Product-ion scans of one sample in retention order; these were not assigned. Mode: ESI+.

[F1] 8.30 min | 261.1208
82.021 8
119.043 10
204.108 8
215.077 3
220.121 8
220.162 7
259.106 10
259.170 6
261.122 100

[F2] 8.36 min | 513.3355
95.047 20
109.093 19
123.036 38
124.036 16
149.051 18
207.096 16
233.166 16
271.193 16
297.205 50
337.131 18
339.222 28
339.284 17
347.675 16
356.767 16
366.214 18
397.249 26
398.263 17
421.207 18
436.411 18
468.813 17
511.372 57
513.340 100

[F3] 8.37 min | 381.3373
95.082 30
97.103 23
99.101 21
108.088 21
111.115 22
123.114 22
133.096 34
159.108 30
161.130 32
173.126 21
184.877 20
201.158 29
264.180 20
313.274 26
320.313 32
338.278 21
338.327 33
365.331 21
367.287 22
379.101 22
379.306 29
381.336 100

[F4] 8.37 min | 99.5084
88.003 100

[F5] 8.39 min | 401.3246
97.059 27
119.084 30
121.099 28
159.073 30
159.110 56
165.117 30
170.144 26
213.152 38
226.207 48
227.210 46
237.022 28
245.220 42
291.257 28
339.297 31
346.888 29
360.324 28
382.334 29
399.191 30
399.237 32
399.308 36
399.351 45
401.326 100

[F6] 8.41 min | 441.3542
95.083 18
110.102 15
135.110 24
149.126 17
161.126 14
192.126 14
203.172 15
217.180 16
219.166 25
264.176 17
265.207 14
281.216 14
327.254 18
340.200 14
345.264 34
359.283 15
387.311 16
396.331 20
401.332 19
423.337 18
439.314 36
441.352 100

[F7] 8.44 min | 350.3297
95.077 7
97.095 11
101.092 10
142.125 13
147.113 7
149.128 12
167.137 9
170.145 10
179.167 7
198.232 8
210.171 8
213.121 8
227.194 11
268.251 12
291.179 9
293.273 10
320.132 8
320.267 8
321.293 10
333.305 10
334.072 8
350.330 100

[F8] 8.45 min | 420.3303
89.056 8
107.084 8
115.068 10
125.056 9
128.080 10
137.132 9
149.131 8
151.097 8
156.967 8
165.160 8
167.104 8
180.979 11
198.992 8
217.181 9
227.168 8
240.180 10
383.310 14
384.331 13
401.328 12
405.334 10
418.314 9
420.330 100

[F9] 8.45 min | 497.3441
87.084 11
89.058 15
109.100 12
127.146 11
183.095 18
184.095 11
233.188 12
239.143 12
254.093 11
274.185 10
295.230 11
421.333 10
427.323 13
435.358 12
455.336 40
456.226 11
480.419 11
494.137 11
495.309 11
495.344 16
495.424 10
497.347 100

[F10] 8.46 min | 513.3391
85.061 34
89.058 46
107.063 30
113.059 33
123.037 33
124.091 39
157.067 40
166.088 31
199.006 34
205.996 36
257.221 32
298.222 39
337.100 33
379.342 33
390.262 37
397.257 32
431.244 39
436.371 28
470.370 35
506.844 29
510.818 31
513.340 100

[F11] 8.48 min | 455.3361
93.069 5
140.823 5
151.093 9
157.059 4
159.109 6
161.086 6
171.100 4
203.171 4
209.032 4
215.172 5
217.199 4
247.229 5
255.210 5
269.249 4
313.132 6
325.194 5
339.268 4
375.700 5
438.386 4
453.321 16
453.726 4
455.335 100

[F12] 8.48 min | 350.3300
84.088 14
95.083 13
97.095 11
131.075 11
135.123 10
137.127 14
153.123 16
153.157 10
175.100 13
184.189 13
199.160 12
237.213 13
264.236 10
281.202 10
293.267 12
299.173 12
307.326 13
321.305 20
322.305 11
331.277 10
348.266 11
350.331 100

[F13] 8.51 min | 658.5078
85.098 57
95.045 24
99.112 38
117.087 100
130.091 22
168.069 21
175.125 71
176.135 23
197.059 25
233.167 50
253.279 54
291.207 43
311.318 46
312.322 33
337.096 22
354.258 22
370.356 36
407.286 32
426.317 25
590.362 23
655.844 22
656.847 21

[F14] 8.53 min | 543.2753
117.086 5
127.070 6
156.066 5
158.956 7
182.085 7
199.103 7
221.072 6
250.147 6
265.257 6
305.026 6
318.197 5
319.137 5
351.008 5
447.369 5
463.315 11
505.359 5
508.330 6
540.440 8
540.760 7
541.089 6
541.390 8
543.274 100

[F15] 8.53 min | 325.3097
90.971 20
101.066 30
113.055 32
125.056 35
125.121 29
147.108 20
159.139 28
160.063 28
170.129 29
227.242 24
243.212 26
254.140 21
266.126 20
268.056 25
281.244 25
283.161 20
303.275 28
306.086 26
309.298 25
322.877 20
323.296 38
325.308 100

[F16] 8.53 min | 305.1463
106.060 10
208.093 9
220.065 7
239.884 9
240.195 10
250.250 13
259.137 12
262.171 8
282.710 1
301.791 4
303.123 10
305.147 100

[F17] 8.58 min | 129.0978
87.052 26
110.438 2
129.098 100

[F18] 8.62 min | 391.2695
83.084 2
109.097 2
112.047 2
113.129 10
114.131 2
121.030 4
149.018 100
150.022 14
151.023 2
151.098 2
156.138 2
167.028 31
203.172 2
224.064 2
245.215 2
252.217 2
279.146 5
280.155 2
349.359 2
350.363 2
389.235 2
389.302 3

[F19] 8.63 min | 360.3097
90.972 3
95.082 22
123.072 12
135.085 16
158.958 14
162.046 16
163.050 14
163.069 15
178.043 13
184.877 14
184.996 3
219.163 13
231.164 12
239.105 2
278.128 10
287.173 9
321.228 10
329.108 12
360.309 100

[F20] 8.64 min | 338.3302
83.083 5
97.097 12
109.095 6
111.076 5
121.096 5
122.101 4
125.136 3
135.110 3
139.108 3
142.116 3
156.134 3
170.149 7
177.153 8
184.165 6
211.242 4
303.300 4
304.296 4
308.253 3
313.888 3
321.305 18
322.304 6
338.329 100

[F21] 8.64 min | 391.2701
93.026 3
112.112 6
113.129 8
114.125 3
133.092 4
149.017 100
150.021 8
167.028 18
168.032 5
173.127 3
178.152 4
202.130 4
261.247 3
262.177 4
279.146 6
336.340 3
343.301 4
350.370 3
375.329 3
376.327 4
389.302 7
389.343 4

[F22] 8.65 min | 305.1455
111.011 7
162.902 3
173.088 9
176.954 10
193.101 12
239.139 10
240.148 11
264.868 8
281.881 8
303.147 11
303.181 12
303.205 3
305.144 100

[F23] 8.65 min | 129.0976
87.054 19
102.092 20
129.096 100

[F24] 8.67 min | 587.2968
89.059 11
113.133 10
124.075 9
133.080 8
141.046 8
197.057 8
239.148 8
243.118 7
245.128 8
291.178 8
303.215 10
323.226 8
341.143 9
419.298 13
419.331 8
467.358 19
483.362 8
507.401 14
508.351 8
538.426 8
585.416 11
587.296 100

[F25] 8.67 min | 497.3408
80.020 14
123.073 14
151.103 15
159.105 16
165.079 15
170.009 14
226.206 16
249.137 16
267.151 18
290.195 13
294.929 15
408.335 13
419.348 17
439.315 14
452.280 14
455.327 36
461.480 14
488.753 13
495.283 14
495.323 21
495.545 15
497.340 100

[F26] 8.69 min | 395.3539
83.088 9
95.081 18
107.080 11
111.116 8
117.066 8
133.080 9
134.100 8
141.160 9
145.096 22
147.114 16
156.136 8
157.097 12
157.119 11
161.088 8
177.153 11
213.157 10
241.188 12
263.205 8
275.265 9
393.194 9
393.370 9
395.354 100

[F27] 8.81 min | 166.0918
82.028 11
96.917 10
98.071 14
112.074 12
123.085 7
124.053 2
124.083 100
124.124 7
125.086 19
137.966 8
148.079 8
149.064 16
166.092 97

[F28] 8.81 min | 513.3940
124.109 9
169.218 8
190.120 8
199.022 7
242.827 7
271.167 11
271.219 10
297.256 8
301.118 7
302.763 9
327.189 8
360.246 7
400.293 9
442.291 9
444.317 8
448.358 9
463.825 9
470.376 14
481.241 8
495.237 7
511.419 8
513.393 100

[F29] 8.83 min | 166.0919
84.042 6
124.083 78
125.087 7
126.973 5
138.081 3
149.068 4
149.092 7
150.050 3
157.124 9
166.093 100

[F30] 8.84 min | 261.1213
123.039 7
131.102 8
133.087 6
155.144 6
163.091 3
175.104 6
178.139 10
182.821 6
185.129 4
192.064 5
217.081 2
219.057 3
219.143 6
225.143 7
244.068 4
259.125 7
261.122 100

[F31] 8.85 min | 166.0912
107.054 16
108.040 6
121.962 6
124.082 79
125.069 7
125.083 13
125.100 4
126.020 4
128.895 1
148.095 7
149.060 4
149.082 5
166.091 100

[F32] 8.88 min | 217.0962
89.052 17
90.972 15
132.050 16
157.068 10
158.091 15
158.965 24
175.094 13
189.159 14
203.140 11
217.099 100

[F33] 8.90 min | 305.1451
77.100 1
80.947 14
90.972 10
136.132 1
139.981 7
184.877 11
191.876 16
213.077 4
220.067 10
233.873 11
238.073 13
241.957 10
243.906 11
286.122 8
287.176 13
303.129 12
303.170 11
305.147 100

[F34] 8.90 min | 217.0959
133.930 25
148.924 16
148.951 17
150.879 7
157.063 15
162.101 15
174.096 16
175.086 15
193.100 2
199.091 24
200.074 15
217.095 100

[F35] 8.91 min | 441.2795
123.111 12
133.096 20
165.112 14
166.115 11
204.181 14
205.191 22
207.170 14
273.222 11
281.260 11
315.248 9
317.228 9
349.314 9
375.243 9
376.303 9
382.328 11
393.294 11
393.345 9
406.349 13
410.358 9
439.480 9
439.534 10
441.279 100

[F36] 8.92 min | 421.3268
85.098 19
90.974 19
127.143 62
149.015 53
149.038 19
150.019 25
161.129 20
167.031 30
173.129 41
175.143 30
180.980 18
189.169 21
199.139 21
209.082 24
215.142 20
217.150 84
275.153 18
280.266 18
293.161 19
377.305 25
403.316 26
421.326 100

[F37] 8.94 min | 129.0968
102.992 8
111.080 12
113.846 1
129.097 100

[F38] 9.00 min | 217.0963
80.943 12
90.972 13
109.038 17
109.069 12
148.930 9
151.933 10
158.091 9
175.075 8
190.139 13
199.217 1
215.081 14
217.094 100

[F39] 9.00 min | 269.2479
101.050 9
129.123 14
135.004 21
142.170 8
171.110 13
172.096 31
196.165 17
198.878 2
199.147 17
210.075 14
213.109 19
226.238 13
227.097 18
269.246 100

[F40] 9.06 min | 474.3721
90.972 9
123.074 7
126.132 8
134.997 9
155.113 11
170.144 10
175.025 8
199.086 9
200.941 12
218.909 7
222.041 8
238.183 9
266.060 8
304.289 8
407.323 8
414.383 10
431.394 9
455.393 8
471.336 14
472.225 10
472.331 17
474.371 100

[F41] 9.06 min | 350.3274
95.083 7
107.081 7
110.106 8
114.090 8
136.111 7
154.166 7
177.075 6
198.178 7
213.138 5
226.226 7
234.226 8
239.077 6
252.058 6
254.241 6
274.304 6
282.836 7
288.099 7
291.840 7
322.312 8
346.251 7
348.156 6
350.329 100

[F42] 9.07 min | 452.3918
115.108 20
127.118 31
133.081 31
155.143 22
170.145 46
188.156 20
191.182 24
198.178 100
199.156 19
216.190 37
224.066 20
225.067 21
226.206 30
227.076 21
244.218 21
245.056 21
267.235 20
273.022 25
317.033 27
413.368 22
435.362 24
450.290 26

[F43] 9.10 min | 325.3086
97.098 11
115.072 12
123.113 9
133.080 9
139.979 8
140.101 8
158.959 24
159.977 11
178.055 10
187.146 11
190.905 9
193.015 9
204.235 9
259.114 9
272.182 8
278.131 9
284.104 11
284.283 12
308.290 8
323.165 10
323.298 13
325.307 100

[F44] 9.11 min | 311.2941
84.031 5
111.108 39
148.103 41
155.041 38
158.089 56
166.115 34
185.981 29
193.877 5
197.158 42
226.110 28
226.944 43
244.844 52
249.125 48
268.291 30
274.127 46
290.212 41
296.731 5
297.307 20
311.292 100

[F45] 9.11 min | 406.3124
81.013 27
140.106 43
143.108 35
155.051 42
161.072 48
184.882 27
196.205 33
221.171 29
243.080 37
255.971 30
289.092 33
331.326 27
335.078 27
337.086 28
348.324 33
360.309 62
361.334 50
362.321 40
364.366 29
389.373 27
404.333 28
406.312 100

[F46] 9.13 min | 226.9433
90.973 100
90.993 25
107.968 17
117.973 14
131.079 21
158.958 42
158.983 28
168.182 5
181.152 19
191.892 2
202.990 12
208.153 2
209.932 2

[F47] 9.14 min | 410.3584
80.940 14
95.085 16
99.117 16
107.084 15
193.150 14
207.147 15
216.915 19
224.192 27
226.207 17
339.321 15
340.259 15
349.174 18
350.334 34
358.295 21
364.371 16
365.334 23
367.215 14
376.305 42
392.345 18
394.335 14
408.337 21
410.355 100

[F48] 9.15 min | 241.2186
111.114 27
140.064 20
170.096 27
172.077 40
182.104 32
198.215 23
200.109 25
213.105 28
214.133 18
216.031 3
223.107 29
224.196 35
241.221 100

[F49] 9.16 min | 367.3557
109.095 20
111.114 23
123.085 25
139.106 21
139.141 20
141.120 23
159.106 18
168.100 26
170.135 16
174.128 23
213.183 16
224.068 18
242.840 20
249.245 22
260.044 21
307.155 20
324.348 16
339.941 16
350.325 17
365.121 24
365.342 57
367.356 100

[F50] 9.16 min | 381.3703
99.113 38
126.922 37
158.953 42
162.905 41
169.094 42
170.148 35
239.084 25
239.158 25
258.073 26
265.248 26
267.144 34
320.318 33
324.126 28
326.018 32
338.331 100
340.344 32
358.675 34
365.316 40
365.367 34
379.187 61
379.361 35
381.373 99

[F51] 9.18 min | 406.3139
136.005 15
150.079 18
158.948 15
178.160 16
180.089 22
189.116 21
191.114 17
193.090 16
205.192 16
222.968 18
236.989 17
242.837 16
250.178 17
252.874 18
271.095 17
298.053 16
360.311 31
362.321 17
363.332 15
386.352 16
404.277 20
406.320 100

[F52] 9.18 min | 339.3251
97.095 16
101.069 17
114.953 16
116.998 16
127.083 15
129.104 24
141.092 14
163.098 16
203.036 14
212.084 18
236.240 14
251.233 18
269.245 15
293.256 15
294.272 20
295.320 13
321.101 14
322.271 14
337.100 22
337.187 15
337.320 17
339.324 100

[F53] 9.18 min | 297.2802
95.082 28
109.058 25
112.070 18
117.084 28
124.076 21
125.047 20
129.099 20
135.961 28
175.090 22
193.184 18
210.160 31
212.869 28
213.061 32
219.113 20
221.764 20
237.105 41
252.271 27
254.277 33
279.198 22
283.158 27
295.262 26
297.280 100

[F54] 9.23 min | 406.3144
97.097 26
119.078 26
135.000 30
139.106 26
160.121 38
179.180 36
192.127 30
203.168 47
247.244 32
266.176 32
267.087 37
294.098 36
321.853 29
347.305 28
360.236 28
360.313 63
360.768 32
361.312 28
389.320 28
391.319 29
404.174 25
406.315 100

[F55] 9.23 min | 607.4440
99.114 18
132.982 13
147.058 16
164.108 15
201.073 17
205.073 14
239.081 19
247.238 14
265.209 14
278.935 22
296.322 14
307.096 18
309.197 14
339.355 16
343.252 15
465.558 17
563.347 17
596.440 20
605.390 20
605.453 29
605.873 19
607.445 100

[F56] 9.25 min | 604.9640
80.947 54
85.099 60
117.086 45
132.984 54
134.080 42
155.047 54
185.110 42
189.157 43
193.090 42
211.242 50
216.913 41
275.159 42
301.905 51
305.293 44
327.265 40
435.348 42
473.319 41
477.085 50
507.331 41
597.449 47
602.511 55
603.387 100

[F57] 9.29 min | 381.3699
80.942 37
90.974 55
95.082 38
107.966 52
111.110 65
156.171 47
158.956 53
174.131 33
226.942 36
238.209 36
240.216 100
241.213 40
280.221 33
320.104 37
327.290 35
337.351 38
338.319 82
350.271 36
362.327 59
366.351 35
379.167 42
381.368 93

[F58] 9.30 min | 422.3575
85.101 44
157.109 38
158.966 44
184.885 42
187.106 50
200.131 44
203.036 43
216.910 63
216.988 44
229.179 50
240.220 45
242.840 37
308.187 46
350.320 66
352.343 41
357.132 48
376.308 87
379.702 38
393.344 51
394.250 38
405.333 46
422.364 100

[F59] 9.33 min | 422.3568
82.938 31
97.099 39
127.106 38
150.970 44
157.119 43
183.038 32
211.130 45
216.916 59
218.915 62
224.073 36
226.946 55
248.091 52
268.212 31
350.338 41
352.884 34
376.311 42
377.358 36
379.348 34
393.347 39
405.335 50
420.290 32
422.363 100

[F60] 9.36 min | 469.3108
128.946 23
135.000 27
141.153 31
143.097 28
173.070 24
174.078 33
183.049 52
200.946 28
205.041 28
207.093 27
234.038 27
242.063 24
245.113 24
308.878 29
345.425 27
348.313 21
421.400 21
424.040 28
424.155 23
466.519 24
467.524 24
469.313 100

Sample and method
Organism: Homo sapiens
Acquired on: maXis
Preparation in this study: Skin swabs extracted; C18 reversed-phase LC-MS/MS, positive mode, maXis qTOF.
Method: C18 reversed-phase, positive mode, maXis
Material: skin swab
Study: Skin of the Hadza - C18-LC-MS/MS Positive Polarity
